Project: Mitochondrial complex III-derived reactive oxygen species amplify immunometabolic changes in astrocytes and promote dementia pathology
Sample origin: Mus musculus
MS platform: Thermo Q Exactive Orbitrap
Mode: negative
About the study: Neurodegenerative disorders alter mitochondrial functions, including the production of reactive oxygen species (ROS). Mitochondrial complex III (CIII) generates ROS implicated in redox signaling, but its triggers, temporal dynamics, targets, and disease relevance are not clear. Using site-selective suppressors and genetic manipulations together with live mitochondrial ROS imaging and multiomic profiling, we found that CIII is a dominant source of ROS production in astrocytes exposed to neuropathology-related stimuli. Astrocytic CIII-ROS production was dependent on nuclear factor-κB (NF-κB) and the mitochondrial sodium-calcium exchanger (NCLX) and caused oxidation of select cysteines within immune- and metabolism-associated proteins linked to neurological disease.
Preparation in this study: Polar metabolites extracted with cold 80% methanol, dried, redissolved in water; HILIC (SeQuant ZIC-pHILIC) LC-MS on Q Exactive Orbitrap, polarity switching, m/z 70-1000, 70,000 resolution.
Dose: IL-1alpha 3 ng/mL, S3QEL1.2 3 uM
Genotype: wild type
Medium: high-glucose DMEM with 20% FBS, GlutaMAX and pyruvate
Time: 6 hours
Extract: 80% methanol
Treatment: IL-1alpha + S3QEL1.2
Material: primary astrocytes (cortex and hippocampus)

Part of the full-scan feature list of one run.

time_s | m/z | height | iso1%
537 | 182.070 | 7.2e4 | -
537 | 381.143 | 5.4e4 | -
537 | 179.049 | 4.9e4 | -
537 | 283.166 | 4.1e4 | -
537 | 251.097 | 3.7e4 | -
537 | 201.113 | 3.3e4 | -
538 | 179.064 | 4.3e4 | -
539 | 163.040 | 9.9e4 | -
539 | 180.073 | 8.6e4 | -
539 | 399.096 | 6.6e4 | -
539 | 382.112 | 5.6e4 | -
539 | 83.014 | 4.9e4 | -
539 | 667.295 | 3.2e4 | -
541 | 277.033 | 2.5e5 | -
541 | 322.078 | 2.5e5 | -
541 | 321.067 | 2.4e5 | 15
541 | 324.093 | 2.4e5 | 15
541 | 85.029 | 2.0e5 | -
541 | 259.130 | 1.5e5 | -
541 | 146.966 | 1.1e5 | -
541 | 238.025 | 1.1e5 | -
541 | 231.036 | 1.1e5 | -
541 | 171.027 | 1.0e5 | -
541 | 442.120 | 1.0e5 | -
541 | 405.104 | 1.0e5 | 30
541 | 171.015 | 9.7e4 | -
541 | 180.075 | 9.4e4 | -
541 | 300.025 | 8.8e4 | -
541 | 202.048 | 7.6e4 | -
541 | 443.132 | 7.4e4 | 39
541 | 205.052 | 5.7e4 | -
541 | 222.070 | 5.6e4 | -
541 | 239.140 | 5.3e4 | -
541 | 272.054 | 4.9e4 | -
541 | 232.925 | 4.4e4 | -
541 | 180.077 | 4.1e4 | -
541 | 360.034 | 4.0e4 | -
541 | 240.022 | 3.9e4 | -
541 | 180.056 | 3.4e4 | -
541 | 391.154 | 3.2e4 | -
541 | 324.075 | 3.2e4 | -
541 | 240.080 | 3.1e4 | -
541 | 119.050 | 3.0e4 | -
541 | 82.030 | 2.9e4 | -
542 | 126.020 | 3.0e5 | -
542 | 149.045 | 2.7e5 | -
542 | 261.059 | 2.2e5 | -
542 | 226.083 | 2.0e5 | -
542 | 344.072 | 2.0e5 | 15
542 | 306.968 | 1.6e5 | -
542 | 159.066 | 1.1e5 | -
542 | 265.044 | 1.0e5 | -
542 | 404.082 | 9.8e4 | -
542 | 95.014 | 8.9e4 | -
542 | 278.043 | 8.8e4 | -
542 | 344.060 | 7.6e4 | -
542 | 282.033 | 7.1e4 | -
542 | 465.112 | 6.4e4 | 43
542 | 176.002 | 4.8e4 | -
542 | 299.098 | 4.3e4 | -
542 | 213.025 | 4.3e4 | -
542 | 564.182 | 4.1e4 | -
542 | 159.015 | 3.9e4 | -
542 | 547.168 | 3.8e4 | -
542 | 463.093 | 3.7e4 | -
542 | 360.046 | 3.4e4 | -
542 | 421.078 | 3.4e4 | -
543 | 137.035 | 2.6e5 | 7
543 | 153.017 | 2.1e5 | -
543 | 185.022 | 1.4e5 | -
543 | 284.051 | 8.3e4 | -
543 | 305.055 | 7.0e4 | -
543 | 343.049 | 5.4e4 | -
543 | 307.084 | 3.9e4 | -
543 | 132.868 | 3.2e4 | -
543 | 72.017 | 3.1e4 | -
543 | 365.085 | 2.9e4 | -
544 | 261.047 | 7.4e4 | -
544 | 403.070 | 6.7e4 | -
544 | 426.076 | 5.3e4 | -
544 | 403.057 | 3.8e4 | -
544 | 366.054 | 3.5e4 | -
544 | 343.062 | 3.5e4 | -
544 | 382.028 | 3.3e4 | -
544 | 321.080 | 3.2e4 | -
544 | 426.063 | 3.1e4 | -
546 | 253.093 | 3.8e4 | -
546 | 377.089 | 3.7e4 | -
546 | 359.023 | 2.9e4 | -
546 | 355.135 | 2.8e4 | -
547 | 175.072 | 8.7e4 | -
547 | 150.023 | 3.4e4 | -
551 | 168.078 | 2.0e5 | 8
551 | 343.037 | 7.7e4 | -
551 | 348.141 | 3.5e4 | -
551 | 425.040 | 3.3e4 | -
551 | 344.038 | 3.0e4 | -
555 | 255.096 | 4.3e4 | -
555 | 308.984 | 3.0e4 | -
555 | 350.156 | 3.0e4 | -
559 | 102.056 | 3.7e5 | 7
559 | 234.976 | 1.1e5 | -
559 | 231.978 | 1.1e5 | -
559 | 158.034 | 7.1e4 | -
560 | 172.958 | 2.6e5 | -
560 | 114.031 | 2.5e5 | -
560 | 321.043 | 1.4e5 | -
560 | 145.062 | 1.3e5 | -
560 | 192.034 | 6.9e4 | -
560 | 238.981 | 6.1e4 | -
560 | 214.995 | 5.8e4 | -
560 | 171.041 | 5.2e4 | -
560 | 310.114 | 5.2e4 | -
560 | 355.172 | 5.1e4 | -
560 | 140.010 | 4.6e4 | -
560 | 193.013 | 4.6e4 | -
560 | 194.946 | 4.4e4 | -
560 | 154.928 | 3.7e4 | -
560 | 174.947 | 3.4e4 | -
560 | 174.096 | 3.0e4 | -
561 | 239.040 | 3.8e5 | 6
561 | 323.083 | 2.6e5 | 23
561 | 279.048 | 1.7e5 | -
561 | 171.066 | 1.6e5 | -
561 | 238.093 | 1.3e5 | -
561 | 163.061 | 7.7e4 | -
561 | 299.048 | 7.1e4 | -
561 | 276.995 | 7.1e4 | -
561 | 161.009 | 6.9e4 | -
561 | 337.063 | 6.2e4 | -
561 | 255.013 | 6.2e4 | -
561 | 361.039 | 5.5e4 | -
561 | 220.032 | 5.1e4 | -
561 | 173.057 | 4.5e4 | -
561 | 327.141 | 4.3e4 | -
561 | 362.145 | 4.2e4 | -
561 | 463.054 | 4.2e4 | -
561 | 262.996 | 4.1e4 | -
561 | 260.998 | 3.3e4 | -
561 | 405.073 | 3.3e4 | -
561 | 173.957 | 3.3e4 | -
561 | 279.089 | 3.1e4 | -
561 | 337.016 | 2.9e4 | -
563 | 241.093 | 3.5e5 | 12
563 | 263.062 | 2.3e5 | 11
563 | 285.045 | 1.8e5 | -
563 | 381.051 | 9.6e4 | 20
563 | 399.131 | 9.1e4 | -
563 | 339.115 | 8.1e4 | -
563 | 97.004 | 7.6e4 | -
563 | 323.096 | 7.5e4 | -
563 | 263.074 | 7.0e4 | -
563 | 345.065 | 7.0e4 | -
563 | 405.086 | 4.5e4 | -
563 | 242.014 | 4.3e4 | -
563 | 403.045 | 3.8e4 | -
563 | 358.998 | 3.3e4 | -
563 | 374.112 | 3.1e4 | -
563 | 127.076 | 3.0e4 | -
563 | 487.076 | 2.8e4 | -
564 | 345.077 | 3.5e4 | -
564 | 232.979 | 3.5e4 | -
564 | 152.046 | 2.8e4 | -
564 | 227.077 | 2.8e4 | -
566 | 455.097 | 6.4e4 | -
566 | 181.009 | 5.2e4 | -
566 | 181.082 | 4.5e4 | -
568 | 170.997 | 1.5e5 | -
568 | 134.895 | 3.0e4 | -
568 | 216.928 | 2.8e4 | -
569 | 272.062 | 1.8e5 | -
569 | 208.934 | 8.0e4 | -
569 | 235.953 | 3.5e4 | -
569 | 114.936 | 3.0e4 | -
570 | 239.060 | 1.2e5 | -
572 | 210.931 | 3.1e4 | -
573 | 247.040 | 1.3e5 | -
573 | 194.906 | 9.1e4 | -
573 | 206.067 | 3.3e4 | -
574 | 368.124 | 3.7e5 | -
574 | 447.034 | 8.5e4 | -
574 | 175.072 | 6.8e4 | -
575 | 397.115 | 7.7e4 | -
575 | 299.003 | 3.2e4 | -
575 | 320.984 | 2.9e4 | -
577 | 246.041 | 5.7e4 | -
577 | 381.005 | 3.2e4 | -
577 | 328.984 | 3.1e4 | -
577 | 361.007 | 2.9e4 | -
578 | 164.039 | 3.9e5 | -
578 | 321.067 | 3.8e5 | 22
578 | 305.023 | 3.5e5 | 10
578 | 321.080 | 3.2e5 | 10
578 | 261.059 | 2.8e5 | 9
578 | 275.054 | 2.4e5 | -
578 | 365.031 | 2.4e5 | 26
578 | 261.046 | 2.3e5 | 14
578 | 116.972 | 2.0e5 | -
578 | 260.975 | 1.7e5 | -
578 | 209.066 | 1.2e5 | -
578 | 403.070 | 1.2e5 | 22
578 | 278.981 | 1.1e5 | -
578 | 201.038 | 1.1e5 | -
578 | 343.049 | 1.0e5 | -
578 | 425.053 | 1.0e5 | -
578 | 260.963 | 9.6e4 | -
578 | 277.050 | 9.6e4 | -
578 | 263.012 | 9.4e4 | -
578 | 252.066 | 9.2e4 | -
578 | 387.026 | 8.8e4 | -
578 | 171.027 | 8.5e4 | -
578 | 196.028 | 7.8e4 | -
578 | 118.969 | 7.6e4 | -
578 | 359.023 | 6.4e4 | -
578 | 135.971 | 6.1e4 | -
578 | 744.317 | 5.9e4 | -
578 | 165.019 | 5.8e4 | -
578 | 320.997 | 5.2e4 | -
578 | 345.015 | 4.9e4 | -
578 | 449.108 | 4.7e4 | -
578 | 463.008 | 4.6e4 | -
578 | 117.929 | 4.6e4 | -
578 | 403.058 | 4.2e4 | -
578 | 342.966 | 4.1e4 | -
578 | 256.236 | 4.0e4 | -
578 | 441.026 | 3.7e4 | -
578 | 352.104 | 3.5e4 | -
578 | 364.960 | 3.5e4 | -
578 | 343.061 | 3.5e4 | -
578 | 232.094 | 3.1e4 | -
578 | 818.589 | 2.8e4 | -
579 | 344.102 | 3.9e5 | 19
579 | 127.015 | 3.5e5 | -
579 | 463.093 | 3.4e5 | 20
579 | 153.017 | 1.9e5 | -
579 | 216.099 | 1.4e5 | -
579 | 282.033 | 1.4e5 | -
579 | 215.019 | 1.2e5 | -
579 | 258.982 | 9.9e4 | -
579 | 359.036 | 9.0e4 | -
579 | 427.125 | 8.5e4 | -
579 | 278.036 | 7.6e4 | -
579 | 302.073 | 7.4e4 | -
579 | 462.096 | 6.7e4 | -
579 | 215.050 | 6.1e4 | -
579 | 246.981 | 5.0e4 | -
579 | 403.083 | 4.5e4 | -
579 | 166.054 | 4.1e4 | -
579 | 187.036 | 4.0e4 | -
579 | 215.055 | 3.8e4 | -
579 | 165.034 | 3.7e4 | -
579 | 200.955 | 3.4e4 | -
579 | 114.936 | 3.3e4 | -
579 | 247.063 | 3.3e4 | -
579 | 235.020 | 3.2e4 | -
580 | 146.082 | 1.2e5 | -
580 | 179.044 | 7.0e4 | -
580 | 233.154 | 4.3e4 | -
580 | 326.109 | 3.5e4 | -
582 | 215.043 | 3.2e5 | -
582 | 179.047 | 2.7e5 | -
582 | 187.097 | 2.1e5 | -
582 | 132.066 | 1.6e5 | -
582 | 307.084 | 1.5e5 | -
582 | 293.068 | 8.4e4 | -
582 | 417.187 | 8.1e4 | -
582 | 191.049 | 6.5e4 | -
582 | 337.054 | 5.7e4 | -
582 | 308.073 | 5.6e4 | -
582 | 171.015 | 5.0e4 | -
582 | 214.950 | 5.0e4 | -
582 | 238.994 | 4.8e4 | -
582 | 243.048 | 3.8e4 | -
583 | 458.128 | 2.3e5 | 27
583 | 480.123 | 2.1e5 | -
583 | 215.047 | 1.4e5 | -
583 | 211.039 | 1.3e5 | -
583 | 326.145 | 1.3e5 | -
583 | 407.166 | 1.2e5 | -
583 | 274.177 | 1.2e5 | -
583 | 436.075 | 1.0e5 | -
583 | 173.057 | 8.4e4 | -
583 | 208.065 | 8.1e4 | -
583 | 104.035 | 7.1e4 | -
583 | 342.086 | 6.6e4 | -
583 | 374.075 | 6.3e4 | -
583 | 152.002 | 5.6e4 | -
583 | 215.016 | 5.3e4 | -
583 | 231.036 | 5.0e4 | -
583 | 284.098 | 4.5e4 | -
583 | 361.124 | 4.4e4 | -
583 | 193.072 | 4.4e4 | -
583 | 348.141 | 4.2e4 | -
583 | 135.945 | 4.1e4 | -
583 | 188.093 | 4.1e4 | -
583 | 540.131 | 3.8e4 | -
583 | 268.067 | 3.7e4 | -
584 | 165.055 | 5.5e4 | -
585 | 179.048 | 3.8e5 | -
585 | 285.082 | 3.0e5 | -
585 | 253.009 | 2.4e5 | -
585 | 244.056 | 1.4e5 | -
585 | 312.130 | 1.3e5 | -
585 | 222.044 | 1.1e5 | -
585 | 119.039 | 9.5e4 | -
585 | 119.030 | 8.9e4 | -
585 | 349.161 | 6.8e4 | -
585 | 101.028 | 6.7e4 | -
585 | 119.038 | 6.6e4 | -
585 | 167.035 | 6.2e4 | -
585 | 454.240 | 6.0e4 | -
585 | 103.029 | 5.4e4 | -
585 | 169.098 | 5.3e4 | -
585 | 329.108 | 4.9e4 | -
585 | 385.115 | 4.5e4 | -
586 | 299.098 | 6.2e4 | -
586 | 338.098 | 6.2e4 | -
586 | 119.031 | 5.6e4 | -
586 | 414.093 | 5.1e4 | -
586 | 361.134 | 4.4e4 | -
586 | 325.071 | 3.7e4 | -
586 | 119.041 | 3.3e4 | -
588 | 325.125 | 6.1e4 | -
588 | 124.007 | 4.8e4 | -
588 | 611.174 | 4.7e4 | -
588 | 179.121 | 3.9e4 | -
588 | 152.046 | 3.7e4 | -
588 | 145.014 | 3.0e4 | -
588 | 115.051 | 2.9e4 | -
589 | 436.158 | 3.7e5 | 14
589 | 302.101 | 3.5e5 | -
589 | 171.006 | 3.0e5 | -
589 | 308.098 | 2.9e5 | 7
589 | 217.119 | 2.6e5 | -
589 | 753.282 | 2.6e5 | 30
589 | 318.096 | 1.7e5 | -
589 | 141.980 | 1.6e5 | -
589 | 239.115 | 1.3e5 | -
589 | 212.054 | 1.2e5 | -
589 | 655.223 | 1.1e5 | -
589 | 381.187 | 1.0e5 | -
589 | 360.122 | 1.0e5 | -
589 | 220.082 | 9.6e4 | -
589 | 397.182 | 9.2e4 | -
589 | 401.075 | 8.1e4 | -
589 | 94.981 | 8.1e4 | -
589 | 179.069 | 7.9e4 | -
589 | 402.107 | 7.7e4 | -
589 | 311.098 | 6.5e4 | -
589 | 239.064 | 6.0e4 | -
589 | 835.284 | 5.5e4 | -
589 | 139.017 | 5.5e4 | -
589 | 257.043 | 5.0e4 | -
589 | 78.959 | 4.9e4 | -
589 | 284.125 | 4.9e4 | -
589 | 91.778 | 4.9e4 | -
589 | 143.029 | 4.8e4 | -
589 | 169.062 | 4.8e4 | -
589 | 129.013 | 4.4e4 | -
589 | 148.040 | 4.2e4 | -
589 | 258.109 | 4.1e4 | -
589 | 140.072 | 3.9e4 | -
589 | 201.124 | 3.5e4 | -
590 | 830.322 | 1.6e5 | 22
590 | 328.116 | 1.2e5 | -
590 | 319.091 | 1.1e5 | -
590 | 113.029 | 9.3e4 | -
590 | 383.166 | 7.7e4 | -
590 | 325.161 | 6.4e4 | -
590 | 79.031 | 5.1e4 | -
591 | 316.133 | 1.1e5 | -
591 | 300.076 | 9.8e4 | -
591 | 387.154 | 6.6e4 | -
591 | 341.120 | 5.3e4 | -
591 | 316.141 | 4.3e4 | -
592 | 145.039 | 6.2e4 | -
592 | 121.031 | 5.7e4 | -
592 | 116.043 | 3.4e4 | -
592 | 143.046 | 2.8e4 | -
593 | 189.088 | 4.1e5 | -
593 | 161.056 | 1.6e5 | -
593 | 267.072 | 1.2e5 | -
593 | 120.012 | 1.1e5 | -
593 | 171.041 | 9.2e4 | -
593 | 832.298 | 5.7e4 | -
593 | 166.062 | 4.9e4 | -
593 | 122.072 | 4.8e4 | -
593 | 283.102 | 4.1e4 | -
593 | 246.117 | 3.5e4 | -
593 | 155.021 | 3.4e4 | -
593 | 371.119 | 3.3e4 | -
595 | 644.268 | 1.1e5 | -
595 | 901.368 | 4.5e4 | -
596 | 119.054 | 3.7e5 | -
596 | 106.041 | 1.0e5 | -
596 | 272.074 | 5.4e4 | -
596 | 168.030 | 5.2e4 | -
596 | 824.329 | 4.9e4 | -
596 | 134.025 | 3.3e4 | -
597 | 354.072 | 3.6e5 | -
